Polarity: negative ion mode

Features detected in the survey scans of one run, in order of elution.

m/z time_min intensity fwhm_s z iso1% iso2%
891.273 5.35 7.1e0 3 - - -
758.217 5.36 2.6e1 5 - - -
170.832 5.36 2.1e1 17 - - -
757.227 5.37 5.6e1 6 - - -
795.285 5.38 1.7e1 7 - - -
730.043 5.38 1.1e1 7 - - -
427.097 5.39 2.7e1 5 - - -
439.059 5.39 1.5e1 4 - - -
957.324 5.39 1.0e1 6 - - -
705.269 5.40 1.8e1 4 - - -
705.256 5.40 1.5e1 5 - - -
800.204 5.40 1.2e1 5 - - -
484.067 5.41 5.5e1 5 - - -
455.104 5.41 1.7e1 5 - - -
179.104 5.42 6.0e1 6 - - -
133.015 5.42 2.8e1 9 - - -
573.164 5.43 3.7e1 4 - - -
737.099 5.43 3.5e1 5 - - -
474.029 5.43 1.8e1 6 - - -
455.121 5.43 1.6e1 4 - - -
137.009 5.44 4.2e1 8 - - -
215.027 5.44 3.5e1 4 - - -
1236.241 5.44 1.9e1 3 - - -
205.047 5.44 1.5e1 2 - - -
808.016 5.44 1.2e1 4 - - -
690.083 5.45 6.6e1 3 - - -
367.100 5.45 3.3e1 3 - - -
678.131 5.45 2.4e1 4 - - -
206.974 5.45 1.4e1 2 - - -
693.093 5.45 3.8e1 5 - - -
699.076 5.45 2.1e1 3 - - -
738.091 5.46 1.9e1 4 - - -
168.837 5.47 1.3e1 4 - - -
682.360 5.47 1.1e1 4 - - -
116.927 5.49 5.1e1 24 - - -
679.134 5.49 2.0e1 7 - - -
183.010 5.49 1.5e1 7 - - -
661.262 5.49 1.2e1 5 - - -
117.927 5.49 1.0e1 11 - - -
759.233 5.50 4.7e1 6 - - -
